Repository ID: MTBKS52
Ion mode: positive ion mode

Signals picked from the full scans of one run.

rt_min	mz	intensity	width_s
15.32	146.983	3.2e1	15
15.32	644.621	2.0e1	9
15.32	282.907	1.7e1	3
15.32	109.519	1.7e1	19
15.33	508.486	3.6e1	13
15.33	590.575	3.5e1	4
15.33	512.511	3.4e1	9
15.33	246.865	2.9e1	3
15.33	630.595	2.1e1	6
15.33	657.631	1.9e1	4
15.33	558.510	1.7e1	5
15.33	593.579	1.5e1	4
15.33	495.467	1.5e1	7
15.34	566.559	3.5e1	5
15.34	618.591	3.3e1	4
15.34	554.568	3.0e1	4
15.34	159.971	2.4e1	13
15.34	607.620	2.0e1	6
15.34	122.967	2.0e1	13
15.34	600.559	1.6e1	6
15.34	136.022	1.4e1	4
15.34	671.655	9.1e0	3
15.35	453.786	4.7e1	37
15.35	548.522	3.6e1	5
15.35	287.892	3.5e1	4
15.35	510.504	3.5e1	10
15.35	636.649	2.8e1	11
15.35	579.559	2.3e1	4
15.35	563.543	2.0e1	8
15.35	529.261	1.8e1	6
15.35	470.466	1.8e1	4
15.35	518.475	1.8e1	6
15.35	702.660	1.4e1	3
15.36	606.592	3.6e1	11
15.36	622.628	3.4e1	18
15.36	546.503	2.6e1	12
15.36	484.487	2.0e1	8
15.36	535.508	1.7e1	4
15.36	603.415	1.6e1	6
15.36	271.897	1.2e1	9
15.36	516.343	1.0e1	4
15.36	302.892	1.0e1	3
15.36	539.205	3.4e1	11
15.36	544.492	2.2e1	7
15.36	559.129	2.2e1	4
15.36	611.636	1.8e1	5
15.36	670.613	1.5e1	6
15.36	195.998	1.1e1	5
15.36	188.976	1.0e1	9
15.37	453.786	4.7e1	37
15.37	551.532	2.3e1	4
15.37	156.993	2.3e1	14
15.37	715.188	1.8e1	6
15.37	509.494	1.6e1	5
15.37	363.807	1.3e1	5
15.38	576.546	3.8e1	4
15.38	103.960	2.4e1	25
15.38	178.998	1.7e1	5
15.38	595.592	1.7e1	7
15.38	242.884	1.3e1	4
15.39	566.569	4.3e1	6
15.39	496.496	2.9e1	6
15.39	618.601	2.7e1	4
15.39	112.970	2.4e1	5
15.39	529.248	1.8e1	6
15.39	338.344	1.7e1	5
15.39	102.509	1.4e1	10
15.39	642.599	1.3e1	5
15.40	662.663	2.7e1	7
15.40	541.220	1.7e1	5
15.41	564.554	4.4e1	12
15.41	258.887	2.7e1	4
15.41	596.611	2.4e1	6
15.41	579.570	2.1e1	6
15.41	313.908	1.8e1	7
15.41	300.978	1.5e1	3
15.42	534.500	3.5e1	11
15.42	498.495	2.4e1	10
15.42	510.399	1.3e1	5
15.42	590.567	3.6e1	7
15.42	604.583	3.2e1	11
15.42	607.611	2.5e1	6
15.42	506.478	1.9e1	7
15.42	422.353	1.8e1	4
15.42	314.278	1.4e1	4
15.43	580.581	3.8e1	11
15.43	582.597	3.1e1	4
15.43	614.573	1.9e1	8
15.43	504.465	1.4e1	4
15.43	113.518	1.3e1	6
15.43	492.821	1.1e1	3
15.43	521.501	1.0e1	4
15.44	110.520	3.8e1	33
15.44	245.879	2.6e1	6
15.44	593.583	1.8e1	4
15.44	105.952	1.2e1	7
15.45	580.573	3.8e1	6
15.45	506.468	2.4e1	4
15.45	648.634	2.3e1	5
15.45	528.547	1.7e1	6
15.45	384.274	1.5e1	6
15.46	532.474	2.2e1	4
15.46	553.556	2.2e1	3
15.46	492.461	1.7e1	6
15.46	569.582	1.7e1	6
15.46	301.153	1.2e1	8
15.47	610.638	2.8e1	3
15.47	596.608	2.4e1	5
15.47	142.963	2.3e1	6
15.47	563.539	2.5e1	4
15.47	167.989	2.2e1	12
15.47	178.996	1.5e1	4
15.47	306.889	1.2e1	4
15.47	928.252	9.1e0	5
15.48	510.502	4.1e1	4
15.48	546.513	2.2e1	6
15.48	628.579	2.2e1	5
15.48	579.583	2.0e1	4
15.48	109.019	1.8e1	10
15.48	535.505	1.7e1	4
15.48	484.484	1.7e1	4
15.48	102.127	1.6e1	10
15.48	637.658	1.5e1	6
15.49	287.896	3.7e1	5
15.49	494.461	2.5e1	7
15.49	304.892	1.6e1	9
15.49	229.140	1.5e1	4
15.49	239.891	1.0e1	3
15.49	603.405	9.1e0	6
15.50	494.815	2.9e1	7
15.50	532.484	2.7e1	8
15.50	927.230	1.4e1	9
15.50	272.899	1.2e1	5
15.50	611.634	1.1e1	3
15.51	145.954	4.9e1	4
15.51	287.890	4.2e1	14
15.51	522.509	3.9e1	9
15.51	508.485	3.8e1	7
15.51	512.521	3.6e1	21
15.51	541.554	1.9e1	5
15.51	103.957	1.6e1	9
15.51	575.537	1.3e1	4
15.51	690.676	1.2e1	4
15.51	675.663	1.1e1	4
15.52	660.645	2.4e1	11
15.52	633.626	2.4e1	11
15.52	506.463	2.2e1	3
15.52	595.615	2.1e1	5
15.52	628.588	1.7e1	3
15.52	561.530	1.5e1	4
15.52	598.636	1.1e1	6
15.52	687.646	1.0e1	6
15.53	618.597	4.1e1	7
15.53	243.889	3.4e1	4
15.53	100.960	2.0e1	4
15.53	109.023	1.6e1	6
15.53	661.635	1.4e1	6
15.53	105.957	1.1e1	4
15.53	554.559	3.2e1	7
15.53	593.588	2.5e1	3
15.53	674.652	2.5e1	6
15.53	539.212	2.2e1	4
15.53	549.529	2.2e1	4
15.53	572.516	2.1e1	3
15.53	537.511	2.1e1	4
15.53	672.639	1.8e1	6
15.53	647.626	1.7e1	3
15.53	584.614	1.7e1	5
15.53	527.535	1.6e1	4
15.53	508.277	1.4e1	3
15.53	587.545	1.2e1	4
15.54	622.620	3.7e1	9
15.54	482.474	2.9e1	14
15.54	649.648	2.0e1	8
15.54	528.551	1.5e1	5
15.54	500.517	1.2e1	6
15.55	565.549	2.5e1	15
15.55	624.653	2.5e1	5
15.55	156.988	1.7e1	4
15.55	661.450	1.4e1	3
15.55	533.492	1.4e1	4
15.56	145.958	4.7e1	3
15.56	494.470	2.9e1	5
15.56	658.633	2.2e1	5
15.56	642.599	2.2e1	8
15.56	102.131	2.0e1	4
15.56	559.386	1.4e1	5
15.56	544.484	1.4e1	8
15.56	399.305	1.2e1	2
15.57	550.537	4.9e1	9
15.57	588.545	3.6e1	9
15.57	284.917	2.2e1	5
15.57	637.641	2.0e1	16
15.57	523.499	1.9e1	3
15.57	484.478	1.8e1	4
15.57	600.578	1.7e1	5
15.57	684.647	1.6e1	8
15.57	535.507	1.6e1	4
15.57	451.787	1.4e1	6
15.57	102.505	1.2e1	6
15.58	158.965	3.9e1	5
15.58	546.503	2.3e1	3
15.58	112.963	2.1e1	3
15.58	525.532	1.9e1	4
15.58	313.907	1.4e1	5
15.58	536.516	4.7e1	3
15.58	243.885	3.7e1	8
15.58	579.571	2.3e1	7
15.58	509.484	1.8e1	15
15.58	633.618	1.8e1	5
15.58	109.521	1.5e1	8
15.58	466.444	9.1e0	3
15.59	580.580	4.1e1	6
15.59	620.612	3.9e1	9
15.59	700.678	1.8e1	5
15.60	165.993	4.7e1	15
15.60	574.532	4.3e1	9
15.60	622.630	4.1e1	15
15.60	526.535	3.5e1	16
15.60	618.587	2.6e1	5
15.60	628.593	2.2e1	5
15.60	577.551	1.9e1	3
15.60	619.611	1.8e1	9
15.60	677.683	1.6e1	5
15.60	468.452	1.3e1	5
15.60	182.189	1.2e1	9
15.60	136.021	1.2e1	5
15.60	167.987	1.2e1	3
15.60	603.420	9.1e0	3
15.61	494.808	2.2e1	7
15.61	617.430	2.1e1	3
15.61	300.900	2.1e1	5
15.61	547.508	1.4e1	5
15.61	128.952	1.3e1	5
15.61	149.023	1.2e1	10
15.62	606.595	4.5e1	7
15.62	614.555	2.8e1	9
15.62	646.634	2.8e1	5
15.62	563.535	2.2e1	11
15.62	670.607	1.2e1	4
15.63	548.523	4.4e1	14
15.63	590.564	3.9e1	5
15.63	484.490	2.2e1	16
15.63	631.594	2.0e1	5
15.64	604.585	4.6e1	19
15.64	406.333	3.9e1	4
15.64	453.780	3.7e1	5
15.64	628.581	3.1e1	5
15.64	146.984	3.0e1	11
15.64	664.672	2.1e1	6
15.64	112.964	1.5e1	3
15.64	678.688	1.5e1	4
15.64	303.880	1.4e1	5
15.64	224.989	1.1e1	4
15.64	616.592	3.5e1	4
15.64	582.599	3.2e1	6
15.64	551.535	2.9e1	14
15.64	553.554	2.6e1	12
15.64	137.969	2.5e1	8
15.64	674.673	2.4e1	6
15.64	286.891	2.4e1	4
15.65	540.546	4.3e1	22
15.65	634.627	3.9e1	9
15.65	496.484	3.0e1	19
15.65	506.474	2.8e1	6
15.65	609.620	2.4e1	7
15.65	128.956	1.5e1	7
15.65	504.461	1.3e1	4
15.65	533.501	9.1e0	4
15.66	510.499	4.5e1	9
15.66	600.545	3.0e1	6
15.66	662.653	2.7e1	9
15.66	525.519	2.3e1	5
15.66	518.466	1.6e1	10
15.66	530.464	1.4e1	4
15.66	685.670	1.3e1	5
15.66	478.442	1.0e1	4
15.67	140.964	3.7e1	22
15.67	567.567	2.7e1	5
15.67	142.960	2.6e1	5
15.67	661.443	2.5e1	3
15.67	284.913	2.4e1	6
15.67	617.607	1.7e1	5
15.67	701.680	1.2e1	4
15.68	644.621	2.5e1	3
15.68	660.631	2.1e1	7
15.68	273.169	2.1e1	15
15.68	286.899	1.6e1	10
15.68	254.905	1.5e1	3
15.69	582.588	3.4e1	3
15.69	453.791	3.3e1	6
15.69	610.630	2.9e1	4
15.69	159.975	1.7e1	4
15.69	665.656	1.5e1	4
15.69	673.656	1.3e1	13
15.69	554.563	4.6e1	12
15.69	146.982	3.7e1	10
15.69	301.144	1.5e1	4
15.69	601.560	1.4e1	5
15.69	647.437	1.1e1	7
15.70	522.503	4.3e1	13
15.70	158.965	3.6e1	5
15.70	548.512	3.6e1	7
15.70	512.513	2.5e1	5
15.70	664.681	2.4e1	8
15.70	471.331	2.0e1	7
15.70	589.555	1.8e1	7
15.70	927.246	1.8e1	9
15.70	419.311	1.3e1	6
15.70	186.149	1.1e1	4
15.71	565.552	2.5e1	9
15.71	676.682	2.0e1	6
15.71	661.647	1.6e1	7
15.71	673.635	1.1e1	5
15.71	101.967	9.4e0	6
15.72	534.507	3.3e1	4
15.72	579.576	2.3e1	4
15.72	569.593	2.0e1	6
15.72	113.516	1.0e1	4
15.73	622.631	4.2e1	15
15.73	684.644	1.9e1	4
15.73	156.993	1.5e1	6
15.73	691.693	1.3e1	9
15.74	636.648	3.5e1	8
15.74	607.612	3.3e1	3
15.74	508.492	3.1e1	5
15.74	539.537	2.5e1	6
15.74	572.517	2.3e1	9
15.74	672.654	2.1e1	4
15.74	678.689	2.0e1	3
15.74	103.957	1.8e1	12
15.74	619.428	1.1e1	5
15.75	243.887	2.9e1	7
15.75	413.269	2.8e1	5
15.75	674.664	2.2e1	5
15.75	111.974	2.2e1	3
15.75	631.605	1.9e1	8
15.75	645.611	1.8e1	3
15.75	525.525	1.5e1	3
15.75	500.511	1.5e1	3
15.75	700.702	1.2e1	4
15.75	145.957	3.2e1	4
15.75	581.593	3.1e1	6
15.75	662.661	2.9e1	5
15.75	561.513	1.6e1	4
15.75	282.912	1.5e1	6
15.75	109.023	1.2e1	4
15.76	648.648	3.4e1	5
15.76	508.485	3.2e1	7
15.76	541.555	1.8e1	6
15.76	286.899	1.6e1	10
15.76	514.532	1.4e1	4
15.76	117.961	1.1e1	7
15.77	604.574	4.5e1	5
15.77	142.963	3.2e1	5
15.77	300.901	1.9e1	7
15.77	716.710	1.5e1	4
15.78	453.785	3.8e1	15
15.78	510.508	3.5e1	8
15.78	565.548	2.9e1	9
15.78	689.665	1.9e1	4
15.78	584.621	1.6e1	7
15.78	665.687	1.4e1	6
15.78	102.093	1.2e1	3
15.78	497.481	1.0e1	3
15.79	624.645	3.6e1	4
15.79	632.612	3.5e1	17
15.79	573.404	3.4e1	4
15.79	122.967	2.3e1	9
15.79	245.878	2.1e1	8
15.79	513.521	1.5e1	6
15.79	492.456	1.4e1	10
15.79	125.972	9.1e0	4
15.80	596.612	3.5e1	15
15.80	158.965	3.0e1	5
15.80	676.674	2.8e1	6
15.80	568.447	2.7e1	7
15.80	535.505	1.8e1	9
15.80	487.366	1.6e1	6
15.80	515.354	1.6e1	5
15.80	114.015	1.5e1	16
15.80	548.516	4.5e1	11
15.80	520.488	2.6e1	8
15.80	656.611	2.3e1	5
15.80	102.127	2.0e1	19
15.80	572.515	2.0e1	3
15.80	511.513	2.0e1	5
15.80	282.918	1.9e1	5
15.80	114.967	1.3e1	3
15.81	510.498	3.9e1	6
15.81	574.537	3.4e1	9
15.81	662.649	2.9e1	5
15.81	258.887	2.5e1	7
15.81	678.696	1.9e1	5
15.81	159.971	1.7e1	22
15.81	480.384	1.6e1	7
15.81	626.559	1.3e1	7
15.82	522.507	3.6e1	6
15.82	142.994	2.2e1	4
15.82	513.529	1.5e1	4
